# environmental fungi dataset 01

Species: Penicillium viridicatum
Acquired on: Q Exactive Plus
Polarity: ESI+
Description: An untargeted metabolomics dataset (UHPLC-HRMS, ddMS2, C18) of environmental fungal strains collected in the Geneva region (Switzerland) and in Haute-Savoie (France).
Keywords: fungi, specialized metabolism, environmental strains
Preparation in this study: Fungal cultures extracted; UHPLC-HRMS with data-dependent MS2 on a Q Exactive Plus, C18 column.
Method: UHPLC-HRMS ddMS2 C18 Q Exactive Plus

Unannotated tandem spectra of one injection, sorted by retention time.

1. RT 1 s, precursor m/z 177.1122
# Very strong, above 50% of base peak
61.0293; 89.0603
# Strong, 20-50%
149.0235
# Medium, 5-20%
167.0553

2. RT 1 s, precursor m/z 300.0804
# Very strong, above 50% of base peak
269.9967; 286.0286
# Strong, 20-50%
91.0581; 66.9356
# Medium, 5-20%
284.0523; 73.0477; 93.0548; 228.0423; 268.9977; 92.0575

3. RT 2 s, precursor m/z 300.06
# Very strong, above 50% of base peak
269.9974; 286.0291; 300.0619; 91.0582
# Strong, 20-50%
73.0476; 284.0500
# Medium, 5-20%
268.9973; 93.0546; 228.0426; 137.0330

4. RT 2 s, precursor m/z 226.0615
# Very strong, above 50% of base peak
226.0628
# Strong, 20-50%
212.0091
# Medium, 5-20%
93.0548; 79.0002

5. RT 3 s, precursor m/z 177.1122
# Very strong, above 50% of base peak
61.0293; 89.0603
# Strong, 20-50%
149.0237
# Medium, 5-20%
167.0558; 169.0354
# Weak, below 5%
107.0529; 121.0290; 149.0447; 81.0708

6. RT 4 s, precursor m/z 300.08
# Very strong, above 50% of base peak
269.9973; 286.0284
# Strong, 20-50%
91.0581; 284.0503; 73.0475; 65.9558
# Medium, 5-20%
65.9520; 267.9991; 268.9965; 93.0549

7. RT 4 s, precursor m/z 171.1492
# Very strong, above 50% of base peak
171.1494; 89.0716; 72.0452
# Medium, 5-20%
83.0863; 55.0552; 69.0706
# Weak, below 5%
135.1173; 143.8631; 82.9453; 97.1019

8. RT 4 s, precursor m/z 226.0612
# Very strong, above 50% of base peak
226.0627
# Strong, 20-50%
212.0097; 65.9617; 65.9577
# Medium, 5-20%
74.0472; 91.0578
# Weak, below 5%
56.9563

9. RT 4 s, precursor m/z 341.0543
# Very strong, above 50% of base peak
91.0580
# Strong, 20-50%
341.0535; 73.0476; 285.0090
# Medium, 5-20%
268.9789
# Weak, below 5%
299.0634; 324.9834; 246.8868; 303.0197; 73.9986

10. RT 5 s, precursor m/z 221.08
# Very strong, above 50% of base peak
91.0580; 167.0556
# Strong, 20-50%
73.0476; 181.0710; 169.0352
# Medium, 5-20%
193.1588; 195.0876; 149.0454; 111.0810; 57.0708

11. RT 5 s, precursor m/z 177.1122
# Very strong, above 50% of base peak
61.0293; 89.0604
# Strong, 20-50%
149.0237
# Medium, 5-20%
167.0555; 121.0288
# Weak, below 5%
169.0348; 149.0443; 131.0862

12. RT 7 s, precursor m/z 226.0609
# Very strong, above 50% of base peak
226.0631
# Strong, 20-50%
65.9607; 212.0088
# Medium, 5-20%
210.0295; 193.9993
# Weak, below 5%
197.1468

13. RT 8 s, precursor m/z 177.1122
# Very strong, above 50% of base peak
61.0293; 89.0604
# Strong, 20-50%
149.0235
# Medium, 5-20%
167.0555; 169.0351
# Weak, below 5%
149.0447; 121.0286; 107.0528

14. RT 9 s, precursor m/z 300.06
# Very strong, above 50% of base peak
269.9973; 300.0610; 286.0280; 91.0582
# Strong, 20-50%
284.0519; 73.0476
# Medium, 5-20%
228.0415; 267.9994; 92.0573; 268.9970

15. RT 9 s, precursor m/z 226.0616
# Very strong, above 50% of base peak
226.0634
# Strong, 20-50%
212.0090
# Medium, 5-20%
210.0125

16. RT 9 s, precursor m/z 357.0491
# Very strong, above 50% of base peak
91.0582; 73.0477
# Medium, 5-20%
342.9983; 341.0217; 124.0756; 336.0861; 333.2739; 136.0808; 273.7490

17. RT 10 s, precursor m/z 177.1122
# Very strong, above 50% of base peak
61.0293
# Strong, 20-50%
89.0604; 149.0237
# Medium, 5-20%
167.0559; 169.0349
# Weak, below 5%
107.0526; 121.0286; 149.0450

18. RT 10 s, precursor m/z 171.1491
# Very strong, above 50% of base peak
171.1494; 72.0452; 89.0716
# Medium, 5-20%
83.0863; 55.0552; 65.9622; 69.0707
# Weak, below 5%
65.9584; 82.9454; 111.0805

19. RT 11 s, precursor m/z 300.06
# Very strong, above 50% of base peak
269.9967; 300.0618; 286.0289; 284.0500; 91.0582
# Strong, 20-50%
73.0475
# Medium, 5-20%
93.0549; 228.0422; 282.0531; 92.0572

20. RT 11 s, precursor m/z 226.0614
# Very strong, above 50% of base peak
226.0631
# Strong, 20-50%
212.0088
# Medium, 5-20%
211.0087; 210.0117; 210.0302
# Weak, below 5%
104.1297; 223.0602

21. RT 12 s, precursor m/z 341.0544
# Very strong, above 50% of base peak
91.0580
# Strong, 20-50%
341.0544; 73.0476; 285.0103; 268.9783
# Weak, below 5%
61.0111; 324.9878; 303.0183; 269.0054; 261.1270

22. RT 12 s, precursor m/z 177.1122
# Very strong, above 50% of base peak
61.0293; 89.0604
# Strong, 20-50%
149.0236
# Medium, 5-20%
167.0555; 169.0351
# Weak, below 5%
149.0449; 121.0286; 107.0527

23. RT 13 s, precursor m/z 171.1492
# Very strong, above 50% of base peak
171.1494; 72.0452; 89.0716
# Strong, 20-50%
119.0192; 83.0863; 55.0552
# Medium, 5-20%
137.0297; 53.9399; 69.0706; 126.9556

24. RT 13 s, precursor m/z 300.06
# Very strong, above 50% of base peak
300.0622
# Strong, 20-50%
269.9984; 286.0309; 65.9599; 91.0580
# Medium, 5-20%
284.0509; 73.0475; 228.0404; 267.9975; 93.0545

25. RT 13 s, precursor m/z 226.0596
# Very strong, above 50% of base peak
226.0632
# Strong, 20-50%
212.0098; 202.9719
# Medium, 5-20%
157.9735; 220.9071; 210.9200; 210.0299; 181.0969

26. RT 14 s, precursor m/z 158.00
# Very strong, above 50% of base peak
125.0028
# Strong, 20-50%
97.0082; 106.9924
# Medium, 5-20%
78.9977; 112.0874; 70.0658; 112.0115; 140.0063
# Weak, below 5%
139.0181; 111.9686

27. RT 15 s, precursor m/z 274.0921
# Very strong, above 50% of base peak
130.0500; 97.0289; 238.0710
# Strong, 20-50%
256.0814; 84.0450; 226.0710; 274.0921
# Medium, 5-20%
142.0500; 109.0288; 192.0655

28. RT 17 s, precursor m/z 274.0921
# Very strong, above 50% of base peak
130.0500; 97.0289; 238.0711
# Strong, 20-50%
84.0451; 256.0814; 226.0709; 274.0921
# Medium, 5-20%
142.0500; 192.0655; 109.0288

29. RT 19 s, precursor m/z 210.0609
# Very strong, above 50% of base peak
129.0184; 147.0288
# Strong, 20-50%
157.0132; 175.0238; 139.0026
# Medium, 5-20%
111.0080; 68.9979; 193.0341; 84.0814; 158.9768

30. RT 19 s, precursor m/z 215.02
# Very strong, above 50% of base peak
215.0161; 70.0659
# Weak, below 5%
72.0817; 84.0813; 130.9820

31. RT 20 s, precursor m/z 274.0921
# Very strong, above 50% of base peak
130.0500; 97.0289; 238.0710
# Strong, 20-50%
84.0450; 256.0814; 226.0709
# Medium, 5-20%
274.0915; 142.0500; 192.0650; 109.0288

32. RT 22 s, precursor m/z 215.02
# Very strong, above 50% of base peak
70.0659; 215.0162
# Weak, below 5%
72.0815; 86.0969; 84.0814

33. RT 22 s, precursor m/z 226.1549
# Very strong, above 50% of base peak
209.1284; 226.1549
# Strong, 20-50%
125.0711; 70.0658
# Medium, 5-20%
84.0814; 154.0737
# Weak, below 5%
181.1334; 153.0656; 129.1022

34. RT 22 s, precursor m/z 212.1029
# Very strong, above 50% of base peak
195.0765; 212.1032
# Strong, 20-50%
125.0711; 166.0976
# Medium, 5-20%
70.0659; 153.0659; 138.1026
# Weak, below 5%
184.1080; 84.0815

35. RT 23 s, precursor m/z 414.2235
# Very strong, above 50% of base peak
414.2239; 282.1813; 137.0235
# Medium, 5-20%
112.1125; 72.0815; 208.0970; 265.1553; 84.0816
# Weak, below 5%
194.0817; 58.0659

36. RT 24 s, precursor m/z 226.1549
# Very strong, above 50% of base peak
209.1284; 226.1549
# Strong, 20-50%
125.0711; 70.0659
# Medium, 5-20%
84.0814; 154.0739
# Weak, below 5%
181.1337; 112.0757; 129.1026; 98.0604

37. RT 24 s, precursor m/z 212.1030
# Very strong, above 50% of base peak
212.1031; 195.0765
# Strong, 20-50%
166.0975; 125.0711
# Medium, 5-20%
70.0659; 138.1026; 153.0658
# Weak, below 5%
184.1082; 84.0814; 120.0810

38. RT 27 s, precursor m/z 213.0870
# Very strong, above 50% of base peak
195.0764; 125.0711
# Medium, 5-20%
70.0659; 153.0659; 213.0867
# Weak, below 5%
88.0763; 84.0814

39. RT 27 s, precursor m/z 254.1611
# Very strong, above 50% of base peak
254.1611; 195.1128
# Medium, 5-20%
167.1179; 70.0659; 125.0711; 98.0605; 194.1289
# Weak, below 5%
237.1345; 122.0965; 84.0815

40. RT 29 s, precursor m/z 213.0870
# Very strong, above 50% of base peak
195.0765; 125.0712
# Strong, 20-50%
70.0659
# Medium, 5-20%
153.0659; 213.0877; 88.0762
# Weak, below 5%
84.0814; 72.0815; 110.0718; 86.0969

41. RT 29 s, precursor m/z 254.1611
# Very strong, above 50% of base peak
254.1611; 195.1128
# Medium, 5-20%
167.1179; 125.0711; 70.0659; 98.0605; 194.1289
# Weak, below 5%
237.1345; 65.8892

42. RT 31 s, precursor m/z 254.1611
# Very strong, above 50% of base peak
254.1612; 195.1129
# Medium, 5-20%
167.1179; 125.0712; 98.0606; 70.0659; 194.1291
# Weak, below 5%
237.1346

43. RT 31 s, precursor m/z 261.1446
# Very strong, above 50% of base peak
131.0817
# Strong, 20-50%
113.0601; 149.0922; 114.0553; 70.0659; 86.0607; 116.0710
# Medium, 5-20%
95.0497; 67.0550; 261.1443

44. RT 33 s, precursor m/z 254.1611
# Very strong, above 50% of base peak
254.1612; 195.1129
# Medium, 5-20%
167.1180; 125.0712; 98.0605; 70.0659; 194.1289
# Weak, below 5%
237.1353; 122.0967

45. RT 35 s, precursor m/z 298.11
# Very strong, above 50% of base peak
152.0567; 267.9993
# Strong, 20-50%
284.0309; 91.0579; 282.0512; 166.0723; 73.0475
# Medium, 5-20%
226.0434; 153.0410; 92.0566

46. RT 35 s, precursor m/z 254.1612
# Very strong, above 50% of base peak
254.1611; 195.1128
# Medium, 5-20%
167.1179; 70.0659; 125.0711; 98.0605; 194.1289
# Weak, below 5%
237.1350; 72.0815; 122.0965

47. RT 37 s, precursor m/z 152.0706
# Very strong, above 50% of base peak
107.0496
# Strong, 20-50%
152.0708
# Weak, below 5%
134.0601

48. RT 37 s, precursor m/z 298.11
# Very strong, above 50% of base peak
152.0568; 267.9994
# Strong, 20-50%
284.0309; 282.0517; 91.0580
# Medium, 5-20%
166.0724; 73.0475; 226.0434; 153.0406; 266.9992

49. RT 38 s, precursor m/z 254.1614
# Very strong, above 50% of base peak
254.1612; 195.1129
# Medium, 5-20%
70.0659; 167.1179; 125.0712; 98.0605; 194.1290
# Weak, below 5%
237.1348; 72.0816; 84.0815

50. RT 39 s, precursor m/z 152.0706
# Very strong, above 50% of base peak
107.0496
# Strong, 20-50%
152.0708
# Weak, below 5%
134.0602

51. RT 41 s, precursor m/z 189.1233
# Very strong, above 50% of base peak
86.0971; 132.1021; 143.1180
# Medium, 5-20%
189.1238

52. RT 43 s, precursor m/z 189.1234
# Very strong, above 50% of base peak
86.0971; 132.1020
# Strong, 20-50%
143.1180
# Medium, 5-20%
189.1242

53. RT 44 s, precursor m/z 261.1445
# Very strong, above 50% of base peak
86.0970; 243.1338; 84.0451; 197.1284; 132.1020
# Medium, 5-20%
102.0555; 70.0658; 131.0817; 84.0813; 225.1233

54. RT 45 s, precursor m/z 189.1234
# Very strong, above 50% of base peak
86.0971; 132.1020
# Strong, 20-50%
143.1180
# Medium, 5-20%
189.1242
# Weak, below 5%
136.9530; 178.9644; 90.9484; 118.9427; 121.9729; 120.9651

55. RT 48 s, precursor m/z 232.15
# Very strong, above 50% of base peak
85.0290
# Medium, 5-20%
173.0808; 60.0816
# Weak, below 5%
84.0813; 65.8919; 86.0970; 129.1024; 70.0658

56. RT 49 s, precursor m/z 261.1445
# Very strong, above 50% of base peak
86.0971; 243.1340; 84.0451; 197.1284
# Strong, 20-50%
132.1019
# Medium, 5-20%
70.0659; 102.0555; 84.0813; 87.1003; 261.1442

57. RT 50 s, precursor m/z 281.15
# Very strong, above 50% of base peak
266.9989; 281.1492; 136.0758
# Strong, 20-50%
91.0566; 73.0463; 72.0803; 225.0425
# Medium, 5-20%
223.0280; 86.0958; 84.0801

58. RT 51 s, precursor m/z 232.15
# Very strong, above 50% of base peak
85.0290
# Medium, 5-20%
173.0808; 60.0816
# Weak, below 5%
84.0814; 70.0657; 129.1022; 86.0968

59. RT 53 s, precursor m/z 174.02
# Very strong, above 50% of base peak
156.0113; 174.0219
# Medium, 5-20%
129.9958
# Weak, below 5%
111.9856; 55.0187; 132.0807; 132.0479

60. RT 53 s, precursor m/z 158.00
# Very strong, above 50% of base peak
125.0027
# Strong, 20-50%
97.0081; 106.9924
# Medium, 5-20%
78.9977
# Weak, below 5%
139.0183; 84.0814; 116.9860; 111.9684; 158.0024; 134.9972

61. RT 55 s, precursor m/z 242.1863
# Very strong, above 50% of base peak
242.1862; 225.1597
# Strong, 20-50%
84.0814; 86.0970
# Medium, 5-20%
141.1022; 197.1648; 85.0402; 129.1023; 113.1076; 112.0761

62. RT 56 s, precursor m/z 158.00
# Very strong, above 50% of base peak
125.0027
# Strong, 20-50%
97.0081; 106.9924
# Medium, 5-20%
78.9977
# Weak, below 5%
139.0183; 116.9860; 112.0759; 134.9967; 111.9689; 158.0028

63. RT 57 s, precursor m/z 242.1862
# Very strong, above 50% of base peak
242.1861; 225.1597
# Strong, 20-50%
84.0814
# Medium, 5-20%
86.0970; 141.1022; 113.1076; 197.1647; 85.0403; 112.0760; 129.1023

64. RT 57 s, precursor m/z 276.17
# Very strong, above 50% of base peak
276.1710; 259.1442
# Strong, 20-50%
91.0548; 84.0814; 120.0810
# Medium, 5-20%
86.0971; 175.0867; 231.1494; 70.0659; 129.1026

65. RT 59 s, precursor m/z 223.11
# Very strong, above 50% of base peak
209.0115; 120.0810
# Strong, 20-50%
166.0863; 73.0475; 207.0318
# Medium, 5-20%
91.0579; 177.1022; 65.9118; 169.0347
# Weak, below 5%
223.1093

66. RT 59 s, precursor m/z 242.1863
# Very strong, above 50% of base peak
242.1862; 225.1598
# Strong, 20-50%
84.0814
# Medium, 5-20%
86.0971; 141.1023; 197.1649; 113.1077; 85.0403; 112.0760; 129.1024

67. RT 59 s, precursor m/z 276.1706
# Very strong, above 50% of base peak
276.1708; 259.1442
# Strong, 20-50%
91.0548; 120.0810; 84.0815
# Medium, 5-20%
175.0866; 231.1495; 70.0659; 129.1025; 112.0762

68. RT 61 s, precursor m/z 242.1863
# Very strong, above 50% of base peak
242.1862; 225.1598
# Strong, 20-50%
84.0814
# Medium, 5-20%
86.0971; 113.1077; 141.1023; 197.1650; 85.0403; 112.0760; 129.1025

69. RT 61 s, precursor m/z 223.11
# Very strong, above 50% of base peak
209.0117; 120.0811
# Strong, 20-50%
166.0864; 73.0476; 207.0319
# Medium, 5-20%
91.0580; 177.1024; 190.9994
# Weak, below 5%
169.0348; 149.0235

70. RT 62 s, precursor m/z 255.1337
# Very strong, above 50% of base peak
175.1230; 148.1120
# Strong, 20-50%
84.0814
# Medium, 5-20%
237.1234; 158.0966; 94.0657; 120.0810; 70.0659; 219.1129; 176.1072

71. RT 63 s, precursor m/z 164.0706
# Very strong, above 50% of base peak
121.0650; 91.0548; 136.0758
# Strong, 20-50%
119.0494
# Medium, 5-20%
164.0705; 93.0704; 103.0546
# Weak, below 5%
90.9483; 146.0600; 95.0497

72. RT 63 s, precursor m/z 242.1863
# Very strong, above 50% of base peak
242.1862; 225.1597
# Strong, 20-50%
84.0814
# Medium, 5-20%
86.0971; 141.1023; 113.1076; 197.1650; 85.0403; 112.0760; 129.1024

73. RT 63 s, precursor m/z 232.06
# Very strong, above 50% of base peak
72.0815; 73.0848; 232.0582
# Strong, 20-50%
86.0971; 186.1490
# Medium, 5-20%
87.1004; 55.0549; 70.0658; 84.0816
# Weak, below 5%
208.9594

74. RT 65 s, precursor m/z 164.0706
# Very strong, above 50% of base peak
121.0651; 91.0548; 136.0758
# Strong, 20-50%
119.0494
# Medium, 5-20%
164.0705; 93.0704; 103.0548
# Weak, below 5%
146.0601; 95.0497; 109.0651

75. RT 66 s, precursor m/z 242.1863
# Very strong, above 50% of base peak
242.1862; 225.1597
# Strong, 20-50%
86.0971; 84.0815
# Medium, 5-20%
129.1024; 141.1024; 113.1078; 85.0403; 197.1647; 70.0659

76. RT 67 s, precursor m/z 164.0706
# Very strong, above 50% of base peak
121.0650; 91.0548; 136.0758
# Strong, 20-50%
119.0494
# Medium, 5-20%
164.0705; 93.0704; 103.0546
# Weak, below 5%
146.0601; 95.0497; 90.9484

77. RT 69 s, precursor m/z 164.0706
# Very strong, above 50% of base peak
121.0650; 91.0548; 136.0757
# Strong, 20-50%
119.0494
# Medium, 5-20%
164.0704; 93.0704; 103.0546; 90.9483; 146.0597
# Weak, below 5%
95.0498

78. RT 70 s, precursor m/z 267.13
# Very strong, above 50% of base peak
74.0608; 166.0864
# Strong, 20-50%
120.0811
# Medium, 5-20%
56.0504; 221.1288; 113.9642; 249.1236; 70.0660
# Weak, below 5%
131.9745; 58.0660

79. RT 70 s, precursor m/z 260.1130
# Very strong, above 50% of base peak
130.0501; 113.0601
# Strong, 20-50%
86.0971; 148.0604
# Medium, 5-20%
95.0496; 67.0550; 132.1019; 260.1125; 189.1229; 84.0813

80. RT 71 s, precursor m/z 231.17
# Very strong, above 50% of base peak
86.0971
# Strong, 20-50%
72.0815
# Medium, 5-20%
231.1702; 70.0658
# Weak, below 5%
185.1651; 84.0813; 118.0864; 129.1023; 170.0602; 132.1016

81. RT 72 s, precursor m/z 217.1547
# Very strong, above 50% of base peak
200.1281
# Strong, 20-50%
154.1226; 86.0607; 86.0970
# Medium, 5-20%
132.1019; 217.1544; 69.0706; 70.0659; 173.0809
# Weak, below 5%
69.0342

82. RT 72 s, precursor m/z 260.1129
# Very strong, above 50% of base peak
130.0500; 113.0601
# Strong, 20-50%
148.0604
# Medium, 5-20%
67.0550; 95.0497; 260.1128; 86.0970; 128.0707; 71.0499; 242.1023

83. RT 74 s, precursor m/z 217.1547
# Very strong, above 50% of base peak
200.1281
# Strong, 20-50%
154.1226; 86.0607; 86.0971; 132.1020
# Medium, 5-20%
217.1546; 69.0706
# Weak, below 5%
98.0604; 69.0342; 70.0658

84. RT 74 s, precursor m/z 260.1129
# Very strong, above 50% of base peak
130.0500; 113.0601
# Medium, 5-20%
148.0604; 67.0550; 86.0970; 95.0497; 260.1129; 128.0708; 132.1020; 71.0499

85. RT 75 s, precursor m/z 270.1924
# Very strong, above 50% of base peak
270.1924
# Strong, 20-50%
211.1441
# Medium, 5-20%
98.0605; 183.1492; 70.0658; 253.1657; 86.0971; 138.1279; 166.1228
# Weak, below 5%
71.0499

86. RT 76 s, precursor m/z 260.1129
# Very strong, above 50% of base peak
130.0500; 113.0601
# Strong, 20-50%
148.0604
# Medium, 5-20%
67.0550; 86.0971; 95.0497; 260.1132; 128.0708; 71.0499; 132.1020

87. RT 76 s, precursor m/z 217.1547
# Very strong, above 50% of base peak
200.1281
# Strong, 20-50%
154.1227; 86.0607; 86.0971
# Medium, 5-20%
132.1020; 217.1547; 69.0706; 173.0806; 155.0703
# Weak, below 5%
70.0660

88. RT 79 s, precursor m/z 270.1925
# Very strong, above 50% of base peak
270.1925
# Strong, 20-50%
211.1441
# Medium, 5-20%
98.0606; 183.1492; 70.0659; 253.1656; 86.0971; 242.1976
# Weak, below 5%
138.1278; 166.1225

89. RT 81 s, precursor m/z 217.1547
# Very strong, above 50% of base peak
200.1281
# Strong, 20-50%
154.1227; 86.0971; 98.0606
# Medium, 5-20%
132.1020; 217.1546; 86.0607; 125.0963; 70.0659
# Weak, below 5%
69.0706

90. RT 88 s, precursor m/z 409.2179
# Very strong, above 50% of base peak
72.0815; 409.2159
# Medium, 5-20%
70.0659; 55.0551; 100.0761; 391.2074
# Weak, below 5%
213.1236; 84.0816; 128.0708; 118.0867

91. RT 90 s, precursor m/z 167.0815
# Very strong, above 50% of base peak
167.0815
# Strong, 20-50%
121.0763; 149.0710
# Medium, 5-20%
122.0841; 139.0182; 84.9602; 149.0235
# Weak, below 5%
108.0686; 121.0077; 123.0920

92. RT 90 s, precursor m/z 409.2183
# Very strong, above 50% of base peak
72.0815; 409.2173
# Medium, 5-20%
55.0551; 100.0761; 391.2076
# Weak, below 5%
70.0658; 128.0705; 120.0810; 118.0864; 111.0446

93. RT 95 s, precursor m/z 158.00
# Very strong, above 50% of base peak
125.0027
# Strong, 20-50%
97.0080; 106.9923
# Medium, 5-20%
78.9976
# Weak, below 5%
139.0180; 158.0028; 148.0185

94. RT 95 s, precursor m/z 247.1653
# Very strong, above 50% of base peak
230.1386
# Strong, 20-50%
86.0970; 247.1651; 132.1020
# Medium, 5-20%
184.1332; 116.0709; 89.0603; 59.0500; 71.0499
# Weak, below 5%
69.0705

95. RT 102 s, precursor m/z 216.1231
# Very strong, above 50% of base peak
113.0600; 86.0606
# Strong, 20-50%
104.0710; 216.1230; 71.0499
# Medium, 5-20%
67.0550; 95.0496; 198.1123; 85.0654; 128.0707

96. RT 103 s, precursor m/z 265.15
# Very strong, above 50% of base peak
72.0815
# Medium, 5-20%
166.0862; 120.0810; 55.0551
# Weak, below 5%
70.0659; 86.0971

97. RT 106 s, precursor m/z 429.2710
# Very strong, above 50% of base peak
203.1026; 70.0659
# Strong, 20-50%
86.0970
# Medium, 5-20%
429.2754; 199.1805
# Weak, below 5%
217.1180; 72.0814; 227.1752; 84.0815; 69.0706

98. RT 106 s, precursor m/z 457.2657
# Very strong, above 50% of base peak
245.1131; 70.0659
# Strong, 20-50%
457.2663
# Medium, 5-20%
86.0970; 72.0815; 185.1647
# Weak, below 5%
84.0815; 110.0716; 148.0608

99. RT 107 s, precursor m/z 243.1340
# Very strong, above 50% of base peak
197.1284; 86.0970; 84.0450
# Strong, 20-50%
132.1020; 129.0659
# Medium, 5-20%
243.1338; 70.0659; 69.0706; 116.0710; 128.0707

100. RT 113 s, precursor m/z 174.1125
# Very strong, above 50% of base peak
86.0971
# Strong, 20-50%
132.1021; 128.1072

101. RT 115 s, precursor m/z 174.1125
# Very strong, above 50% of base peak
86.0971
# Strong, 20-50%
132.1020; 128.1072

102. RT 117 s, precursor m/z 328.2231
# Very strong, above 50% of base peak
70.0659
# Strong, 20-50%
328.2232; 169.1337
# Medium, 5-20%
197.1286; 215.1393; 183.1492; 86.0971; 211.1441; 72.0816; 229.1545

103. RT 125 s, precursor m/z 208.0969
# Very strong, above 50% of base peak
120.0810
# Strong, 20-50%
166.0862
# Medium, 5-20%
162.0913
# Weak, below 5%
103.0547

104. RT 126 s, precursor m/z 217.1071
# Very strong, above 50% of base peak
173.0808; 217.1070; 155.0702; 111.0444
# Strong, 20-50%
83.0498
# Medium, 5-20%
101.0602; 55.0551; 89.0602; 129.0548; 199.0964

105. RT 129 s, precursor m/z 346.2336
# Very strong, above 50% of base peak
86.0970; 215.1389; 187.1440
# Strong, 20-50%
233.1497; 74.0607; 346.2343
# Medium, 5-20%
70.0658; 142.1225; 132.1019; 69.0705

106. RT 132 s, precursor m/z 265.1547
# Very strong, above 50% of base peak
72.0815
# Medium, 5-20%
166.0862; 120.0809; 55.0551; 265.1545
# Weak, below 5%
70.0658; 86.0971

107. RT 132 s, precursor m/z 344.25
# Very strong, above 50% of base peak
86.0970
# Strong, 20-50%
185.1648; 213.1596; 72.0815
# Medium, 5-20%
70.0659; 227.1753; 199.1804; 344.2525; 69.0706
# Weak, below 5%
231.1698

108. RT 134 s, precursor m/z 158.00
# Very strong, above 50% of base peak
125.0026
# Strong, 20-50%
97.0080; 106.9923
# Medium, 5-20%
78.9977
# Weak, below 5%
139.0180; 158.0027; 148.0185

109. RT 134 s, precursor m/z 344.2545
# Very strong, above 50% of base peak
86.0970; 213.1595; 185.1648
# Strong, 20-50%
72.0815
# Medium, 5-20%
344.2540; 231.1705; 70.0659
# Weak, below 5%
69.0706; 199.1803; 227.1751

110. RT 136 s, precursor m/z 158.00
# Very strong, above 50% of base peak
125.0026; 97.0080
# Strong, 20-50%
106.9922
# Medium, 5-20%
78.9976
# Weak, below 5%
72.0815; 139.0180; 140.0707; 158.0032; 148.0184

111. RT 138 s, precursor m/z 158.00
# Very strong, above 50% of base peak
125.0027
# Strong, 20-50%
97.0081; 106.9923
# Medium, 5-20%
78.9977
# Weak, below 5%
139.0182; 158.0026; 148.0184

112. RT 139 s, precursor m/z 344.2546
# Very strong, above 50% of base peak
86.0970; 213.1597; 185.1649; 72.0815
# Medium, 5-20%
70.0658; 344.2542; 231.1704; 84.0815
# Weak, below 5%
120.0816; 55.0551

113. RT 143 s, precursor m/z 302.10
# Very strong, above 50% of base peak
284.0918
# Medium, 5-20%
302.1025; 256.0968
# Weak, below 5%
148.0392; 238.0864; 168.0808

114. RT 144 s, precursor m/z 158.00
# Very strong, above 50% of base peak
125.0027
# Strong, 20-50%
97.0081; 106.9924
# Medium, 5-20%
78.9977
# Weak, below 5%
139.0180; 158.0032; 148.0185

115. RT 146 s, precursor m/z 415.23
# Very strong, above 50% of base peak
70.0659; 415.2344
# Strong, 20-50%
302.1497; 86.0970
# Medium, 5-20%
188.0709; 183.1489; 211.1445; 205.0977
# Weak, below 5%
159.0917; 146.0607

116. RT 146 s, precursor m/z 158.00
# Very strong, above 50% of base peak
125.0027; 97.0081
# Strong, 20-50%
106.9923
# Medium, 5-20%
78.9977
# Weak, below 5%
139.0181; 158.0030; 148.0187

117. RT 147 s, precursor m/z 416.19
# Very strong, above 50% of base peak
416.1891
# Strong, 20-50%
70.0659
# Medium, 5-20%
303.1532; 66.0104; 86.0970
# Weak, below 5%
71.0693; 66.0067; 51.0442; 394.2642

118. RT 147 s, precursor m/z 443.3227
# Very strong, above 50% of base peak
86.0970; 72.0815; 231.1704
# Strong, 20-50%
443.3271; 213.1599; 185.1649; 312.2273
# Medium, 5-20%
70.0659; 229.1548
# Weak, below 5%
55.0550
